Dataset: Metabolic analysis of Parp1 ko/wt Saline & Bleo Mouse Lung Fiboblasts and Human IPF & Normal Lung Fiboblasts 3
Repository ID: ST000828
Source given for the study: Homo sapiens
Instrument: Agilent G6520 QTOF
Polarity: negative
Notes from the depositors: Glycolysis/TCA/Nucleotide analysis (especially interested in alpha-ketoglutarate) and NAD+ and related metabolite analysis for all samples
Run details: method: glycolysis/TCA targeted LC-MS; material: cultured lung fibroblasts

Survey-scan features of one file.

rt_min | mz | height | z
5.04 | 228.060 | 7.8e2 | -
5.04 | 335.225 | 7.0e2 | -
5.04 | 294.115 | 6.7e2 | -
5.04 | 469.943 | 6.4e2 | -
5.06 | 297.151 | 7.1e2 | -
5.06 | 275.058 | 5.9e2 | -
5.07 | 115.074 | 1.6e3 | -
5.07 | 320.233 | 9.8e2 | -
5.07 | 223.169 | 8.1e2 | -
5.07 | 271.227 | 7.3e2 | -
5.09 | 176.043 | 1.3e3 | -
5.09 | 151.050 | 8.0e2 | -
5.09 | 325.182 | 8.0e2 | -
5.09 | 244.066 | 7.8e2 | -
5.12 | 511.300 | 1.3e3 | -
5.12 | 257.233 | 9.1e2 | -
5.12 | 1034.991 | 7.7e2 | -
5.12 | 367.104 | 7.4e2 | -
5.12 | 968.996 | 6.4e2 | -
5.12 | 142.017 | 6.1e2 | -
5.12 | 828.988 | 5.8e2 | -
5.14 | 305.022 | 1.1e3 | -
5.14 | 999.018 | 9.7e2 | -
5.14 | 345.007 | 7.8e2 | -
5.16 | 483.177 | 1.5e3 | -
5.16 | 329.244 | 1.3e3 | -
5.16 | 355.198 | 7.8e2 | -
5.16 | 444.966 | 6.9e2 | -
5.17 | 484.276 | 7.0e2 | -
5.17 | 481.956 | 6.8e2 | -
5.17 | 117.017 | 6.7e2 | -
5.19 | 226.186 | 8.8e2 | -
5.19 | 171.100 | 6.5e2 | -
5.21 | 529.256 | 1.0e3 | -
5.21 | 214.186 | 8.5e2 | -
5.22 | 508.277 | 9.0e2 | -
5.22 | 994.027 | 7.6e2 | -
5.22 | 321.234 | 7.3e2 | -
5.22 | 351.215 | 7.3e2 | -
5.22 | 142.019 | 6.2e2 | -
5.24 | 347.011 | 9.8e2 | -
5.24 | 116.169 | 6.0e2 | -
5.26 | 212.081 | 8.3e2 | -
5.27 | 241.073 | 7.9e2 | -
5.27 | 367.103 | 7.1e2 | -
5.27 | 317.212 | 6.9e2 | -
5.29 | 1062.017 | 1.2e3 | -
5.29 | 153.032 | 9.2e2 | -
5.29 | 221.014 | 8.2e2 | -
5.29 | 387.169 | 7.9e2 | -
5.29 | 177.042 | 7.5e2 | -
5.31 | 143.106 | 1.6e3 | -
5.31 | 693.969 | 1.1e3 | -
5.31 | 698.622 | 9.1e2 | -
5.31 | 511.295 | 7.9e2 | -
5.31 | 275.054 | 7.6e2 | -
5.32 | 481.257 | 1.5e3 | -
5.32 | 174.990 | 8.7e2 | -
5.32 | 320.228 | 7.8e2 | -
5.32 | 211.065 | 7.4e2 | -
5.32 | 484.176 | 6.8e2 | -
5.32 | 248.039 | 6.7e2 | -
5.34 | 354.051 | 1.4e3 | -
5.34 | 529.257 | 1.2e3 | -
5.34 | 244.070 | 7.2e2 | -
5.34 | 171.006 | 6.2e2 | -
5.36 | 310.140 | 1.7e3 | -
5.36 | 208.071 | 1.1e3 | -
5.36 | 221.011 | 8.1e2 | -
5.37 | 492.042 | 9.7e2 | -
5.37 | 244.064 | 8.1e2 | -
5.37 | 237.012 | 7.6e2 | -
5.37 | 478.067 | 6.5e2 | -
5.37 | 271.089 | 5.9e2 | -
5.39 | 150.044 | 1.6e3 | -
5.39 | 153.029 | 9.3e2 | -
5.39 | 299.000 | 8.9e2 | -
5.39 | 317.117 | 8.0e2 | -
5.41 | 136.016 | 1.2e3 | -
5.41 | 214.186 | 8.3e2 | -
5.41 | 909.056 | 6.2e2 | -
5.42 | 269.238 | 1.4e3 | -
5.42 | 115.070 | 1.2e3 | -
5.44 | 371.059 | 8.5e2 | -
5.44 | 982.299 | 8.4e2 | -
5.44 | 387.017 | 7.8e2 | -
5.44 | 244.136 | 7.8e2 | -
5.46 | 297.141 | 8.2e2 | -
5.46 | 340.992 | 7.4e2 | -
5.46 | 243.192 | 6.9e2 | -
5.46 | 773.531 | 6.5e2 | -
5.46 | 274.050 | 5.9e2 | -
5.46 | 248.044 | 5.8e2 | -
5.47 | 513.209 | 9.5e2 | -
5.47 | 136.892 | 6.8e2 | -
5.47 | 181.005 | 6.3e2 | -
5.47 | 320.232 | 5.9e2 | -
5.49 | 136.018 | 1.3e3 | -
5.51 | 476.067 | 9.5e2 | -
5.51 | 329.241 | 8.2e2 | -
5.51 | 297.242 | 7.6e2 | -
5.51 | 767.537 | 6.2e2 | -
5.51 | 380.991 | 6.0e2 | -
5.51 | 197.064 | 5.9e2 | -
5.52 | 1040.319 | 6.3e2 | -
5.54 | 421.113 | 1.4e3 | -
5.54 | 221.012 | 1.1e3 | -
5.54 | 300.255 | 7.4e2 | -
5.54 | 221.064 | 7.1e2 | -
5.54 | 300.208 | 6.8e2 | -
5.54 | 675.212 | 6.2e2 | -
5.54 | 249.979 | 6.2e2 | -
5.56 | 294.116 | 1.1e3 | -
5.56 | 494.040 | 8.3e2 | -
5.56 | 871.550 | 7.9e2 | -
5.56 | 215.165 | 7.8e2 | -
5.56 | 249.974 | 6.8e2 | -
5.56 | 146.080 | 6.0e2 | -
5.57 | 218.030 | 9.7e2 | -
5.57 | 221.058 | 6.3e2 | -
5.59 | 305.019 | 9.8e2 | -
5.59 | 171.102 | 6.9e2 | -
5.59 | 968.993 | 6.7e2 | -
5.59 | 117.017 | 6.6e2 | -
5.59 | 112.051 | 5.8e2 | -
5.61 | 168.064 | 1.4e3 | -
5.61 | 181.060 | 1.2e3 | -
5.61 | 351.215 | 8.7e2 | -
5.61 | 237.014 | 8.6e2 | -
5.61 | 125.024 | 8.0e2 | -
5.61 | 300.261 | 6.1e2 | -
5.61 | 227.039 | 6.0e2 | -
5.62 | 241.079 | 7.5e2 | -
5.62 | 293.074 | 7.1e2 | -
5.62 | 190.015 | 6.1e2 | -
5.64 | 177.039 | 8.6e2 | -
5.64 | 182.006 | 8.1e2 | -
5.64 | 309.172 | 6.4e2 | -
5.64 | 252.991 | 6.0e2 | -
5.64 | 265.006 | 5.8e2 | -
5.67 | 215.161 | 9.8e2 | -
5.67 | 311.166 | 8.1e2 | -
5.67 | 237.017 | 7.5e2 | -
5.69 | 121.032 | 1.5e3 | -
5.69 | 271.086 | 6.6e2 | -
5.69 | 239.213 | 5.8e2 | -
5.71 | 156.988 | 7.1e2 | -
5.72 | 347.010 | 9.9e2 | -
5.72 | 154.946 | 9.4e2 | -
5.72 | 201.039 | 7.6e2 | -
5.72 | 387.169 | 7.3e2 | -
5.72 | 295.228 | 7.1e2 | -
5.72 | 125.024 | 6.6e2 | -
5.74 | 299.255 | 1.1e3 | -
5.74 | 150.933 | 7.8e2 | -
5.74 | 828.982 | 7.7e2 | -
5.74 | 277.021 | 7.2e2 | -
5.74 | 198.073 | 7.0e2 | -
5.74 | 309.168 | 6.5e2 | -
5.74 | 239.016 | 5.9e2 | -
5.76 | 208.072 | 1.2e3 | -
5.76 | 150.935 | 8.0e2 | -
5.77 | 244.137 | 8.4e2 | -
5.77 | 254.222 | 6.8e2 | -
5.77 | 117.014 | 6.5e2 | -
5.79 | 294.175 | 6.7e2 | -
5.79 | 221.064 | 6.7e2 | -
5.81 | 197.061 | 7.3e2 | -
5.81 | 994.033 | 6.7e2 | -
5.81 | 417.069 | 5.8e2 | -
5.82 | 606.001 | 1.7e3 | -
5.82 | 242.219 | 6.0e2 | -
5.82 | 149.045 | 6.0e2 | -
5.82 | 301.220 | 5.8e2 | -
5.84 | 262.055 | 6.1e2 | -
5.86 | 294.110 | 1.2e3 | -
5.86 | 305.020 | 1.1e3 | -
5.86 | 279.226 | 1.1e3 | -
5.86 | 328.110 | 7.1e2 | -
5.87 | 344.134 | 1.6e3 | -
5.87 | 383.144 | 1.0e3 | -
5.87 | 218.030 | 7.8e2 | -
5.87 | 201.034 | 7.5e2 | -
5.89 | 116.971 | 1.6e3 | -
5.89 | 299.000 | 9.9e2 | -
5.89 | 197.056 | 8.6e2 | -
5.89 | 171.004 | 7.2e2 | -
5.91 | 309.172 | 7.3e2 | -
5.91 | 152.933 | 6.4e2 | -
5.92 | 164.187 | 8.5e2 | -
5.92 | 999.013 | 8.2e2 | -
5.92 | 969.001 | 6.8e2 | -
5.94 | 221.015 | 8.5e2 | -
5.94 | 858.977 | 7.2e2 | -
5.94 | 299.202 | 7.0e2 | -
5.96 | 684.601 | 7.6e2 | -
5.96 | 345.128 | 6.1e2 | -
5.96 | 387.017 | 5.8e2 | -
5.97 | 174.991 | 8.6e2 | -
5.97 | 228.203 | 6.0e2 | -
5.97 | 242.218 | 5.9e2 | -
5.99 | 243.072 | 1.1e3 | -
5.99 | 317.119 | 1.0e3 | -
5.99 | 269.240 | 9.2e2 | -
5.99 | 994.025 | 7.5e2 | -
5.99 | 265.151 | 5.8e2 | -
6.01 | 246.072 | 6.9e2 | -
6.02 | 215.162 | 8.4e2 | -
6.02 | 248.044 | 7.7e2 | -
6.02 | 509.283 | 6.1e2 | -
6.04 | 208.069 | 1.1e3 | -
6.04 | 177.041 | 8.3e2 | -
6.04 | 345.138 | 7.8e2 | -
6.07 | 271.225 | 6.9e2 | -
6.09 | 223.020 | 1.1e3 | -
6.09 | 174.988 | 1.0e3 | -
6.09 | 593.978 | 6.7e2 | -
6.11 | 242.173 | 9.7e2 | -
6.11 | 262.051 | 9.4e2 | -
6.11 | 305.016 | 8.4e2 | -
6.11 | 282.250 | 6.7e2 | -
6.11 | 237.012 | 6.4e2 | -
6.11 | 131.087 | 5.9e2 | -
6.12 | 150.933 | 8.1e2 | -
6.12 | 268.102 | 7.7e2 | -
6.12 | 209.072 | 6.5e2 | -
6.12 | 249.974 | 5.8e2 | -
6.14 | 213.182 | 8.3e2 | -
6.14 | 1034.990 | 6.9e2 | -
6.14 | 969.000 | 6.7e2 | -
6.16 | 317.113 | 1.0e3 | -
6.16 | 181.006 | 7.4e2 | -
6.17 | 150.043 | 8.8e2 | -
6.17 | 279.226 | 8.1e2 | -
6.19 | 482.172 | 9.2e2 | -
6.19 | 277.022 | 7.7e2 | -
6.21 | 344.137 | 9.3e2 | -
6.21 | 177.038 | 7.0e2 | -
6.21 | 171.010 | 5.9e2 | -
6.22 | 345.134 | 7.5e2 | -
6.22 | 215.161 | 6.0e2 | -
6.24 | 134.894 | 1.5e3 | -
6.24 | 138.019 | 1.1e3 | -
6.24 | 357.933 | 9.4e2 | -
6.24 | 253.133 | 8.2e2 | -
6.24 | 262.057 | 7.5e2 | -
6.24 | 294.175 | 7.5e2 | -
6.26 | 377.085 | 1.1e3 | -
6.26 | 156.989 | 7.3e2 | -
6.26 | 340.996 | 5.9e2 | -
6.27 | 115.074 | 1.7e3 | -
6.27 | 246.074 | 7.5e2 | -
6.29 | 152.933 | 6.9e2 | -
6.29 | 225.076 | 6.0e2 | -
6.31 | 213.964 | 9.8e2 | -
6.31 | 222.029 | 8.4e2 | -
6.31 | 329.149 | 7.8e2 | -
6.34 | 317.117 | 6.5e2 | -
6.34 | 213.147 | 5.9e2 | -
6.37 | 149.046 | 8.2e2 | -
6.39 | 150.039 | 7.6e2 | -
6.39 | 344.132 | 7.2e2 | -
6.39 | 177.039 | 6.7e2 | -
6.39 | 213.018 | 5.8e2 | -
6.41 | 248.041 | 1.2e3 | -
6.41 | 377.081 | 1.1e3 | -
6.41 | 698.621 | 9.2e2 | -
6.41 | 709.941 | 6.2e2 | -
6.44 | 170.042 | 6.1e2 | -
6.46 | 715.971 | 1.3e3 | -
6.46 | 935.966 | 1.3e3 | -
6.46 | 999.016 | 1.2e3 | -
6.46 | 387.012 | 1.2e3 | -
6.46 | 603.958 | 1.1e3 | -
6.46 | 796.021 | 1.1e3 | -
6.46 | 151.051 | 1.1e3 | -
6.46 | 357.930 | 1.0e3 | -
6.46 | 269.245 | 8.9e2 | -
6.46 | 113.020 | 8.0e2 | -
6.46 | 593.975 | 7.9e2 | -
6.46 | 469.942 | 7.7e2 | -
6.46 | 345.010 | 7.1e2 | -
6.46 | 1005.007 | 6.4e2 | -
6.46 | 150.936 | 6.4e2 | -
6.46 | 840.008 | 6.4e2 | -
6.46 | 707.999 | 6.1e2 | -
6.47 | 693.970 | 1.4e3 | -
6.47 | 978.977 | 1.4e3 | -
6.47 | 828.991 | 9.2e2 | -
6.47 | 305.248 | 8.8e2 | -
6.47 | 984.995 | 8.4e2 | -
6.47 | 968.995 | 7.6e2 | -
6.47 | 481.958 | 7.5e2 | -
6.47 | 377.087 | 7.5e2 | -
6.47 | 1034.992 | 6.6e2 | -
6.47 | 1092.138 | 6.4e2 | -
6.47 | 271.223 | 6.1e2 | -
6.49 | 129.090 | 9.4e2 | -
6.51 | 274.051 | 1.1e3 | -
6.51 | 299.005 | 8.4e2 | -
6.51 | 421.170 | 8.1e2 | -
6.51 | 325.012 | 6.5e2 | -
6.54 | 279.227 | 7.8e2 | -
6.56 | 299.002 | 1.0e3 | -
6.56 | 88.040 | 7.4e2 | -
6.56 | 150.936 | 6.4e2 | -
6.57 | 269.244 | 7.5e2 | -
6.59 | 166.076 | 6.8e2 | -
6.59 | 339.023 | 6.8e2 | -
6.62 | 213.963 | 1.1e3 | -
6.62 | 150.041 | 9.7e2 | -
6.62 | 246.072 | 8.8e2 | -
6.62 | 138.021 | 7.0e2 | -
6.64 | 135.035 | 6.2e2 | -
6.64 | 161.042 | 6.0e2 | -
6.67 | 318.090 | 7.9e2 | -
6.67 | 357.932 | 6.5e2 | -
6.67 | 216.036 | 6.2e2 | -
6.69 | 377.083 | 8.0e2 | -
6.69 | 417.073 | 6.0e2 | -
6.71 | 138.018 | 8.6e2 | -
6.71 | 421.180 | 6.2e2 | -
6.74 | 253.131 | 9.5e2 | -
6.74 | 262.055 | 7.6e2 | -
6.74 | 366.004 | 6.6e2 | -
6.76 | 293.075 | 9.7e2 | -
6.76 | 289.108 | 6.4e2 | -
6.77 | 177.039 | 6.5e2 | -
6.79 | 1031.015 | 9.5e2 | -
6.79 | 1062.019 | 8.9e2 | -
6.79 | 152.934 | 8.2e2 | -
6.79 | 968.995 | 6.6e2 | -
6.81 | 279.231 | 8.5e2 | -
6.81 | 129.090 | 8.3e2 | -
6.82 | 171.007 | 1.2e3 | -
6.82 | 345.138 | 9.2e2 | -
6.84 | 248.043 | 1.0e3 | -
6.86 | 183.006 | 1.1e3 | -
6.86 | 129.052 | 6.8e2 | -
6.86 | 149.043 | 6.4e2 | -
6.89 | 263.050 | 1.0e3 | -
6.91 | 311.168 | 7.0e2 | -
6.92 | 209.068 | 6.8e2 | -
6.94 | 158.125 | 8.0e2 | -
6.97 | 248.040 | 8.8e2 | -
6.97 | 204.086 | 7.3e2 | -
6.99 | 92.927 | 1.2e3 | -
6.99 | 177.040 | 8.5e2 | -
7.01 | 171.011 | 1.1e3 | -
7.01 | 174.991 | 8.2e2 | -
7.01 | 243.079 | 7.0e2 | -
7.02 | 156.991 | 6.8e2 | -
7.04 | 121.033 | 1.4e3 | -
7.04 | 113.023 | 8.4e2 | -
7.04 | 253.134 | 7.6e2 | -
7.04 | 142.020 | 6.0e2 | -
7.04 | 152.935 | 6.0e2 | -
7.06 | 253.216 | 1.6e3 | -
7.06 | 481.961 | 7.5e2 | -
7.09 | 281.250 | 1.6e3 | -
7.09 | 223.018 | 6.8e2 | -
7.11 | 1010.020 | 5.8e2 | -
7.12 | 227.203 | 1.4e3 | -
7.12 | 136.033 | 6.9e2 | -
7.14 | 339.029 | 6.5e2 | -
7.16 | 199.171 | 8.3e2 | -
7.17 | 239.074 | 1.0e3 | -
7.19 | 176.042 | 1.5e3 | -
7.19 | 271.085 | 7.7e2 | -
7.19 | 418.109 | 6.6e2 | -
7.19 | 984.986 | 6.2e2 | -
7.21 | 305.247 | 8.7e2 | -
7.21 | 1036.072 | 6.3e2 | -
7.22 | 151.050 | 7.6e2 | -
7.24 | 211.063 | 6.3e2 | -
7.26 | 235.178 | 8.5e2 | -
7.26 | 183.005 | 8.2e2 | -
7.26 | 136.030 | 7.7e2 | -
7.26 | 94.924 | 6.7e2 | -
7.26 | 325.018 | 6.6e2 | -
7.27 | 357.930 | 8.9e2 | -
7.29 | 969.005 | 6.7e2 | -
7.29 | 265.150 | 6.6e2 | -
7.31 | 180.034 | 5.8e2 | -
7.32 | 248.043 | 1.0e3 | -
7.32 | 279.234 | 7.7e2 | -
7.34 | 885.549 | 6.5e2 | -
7.36 | 170.043 | 7.8e2 | -
7.36 | 339.029 | 7.0e2 | -
7.37 | 158.126 | 1.1e3 | -
7.37 | 199.168 | 8.9e2 | -
7.37 | 985.001 | 7.9e2 | -
7.37 | 884.006 | 7.7e2 | -
7.37 | 152.934 | 6.1e2 | -
7.41 | 263.053 | 1.0e3 | -
7.41 | 150.933 | 8.8e2 | -
7.41 | 249.972 | 5.9e2 | -
7.42 | 249.976 | 5.9e2 | -
7.44 | 136.032 | 9.0e2 | -
7.44 | 183.002 | 6.9e2 | -
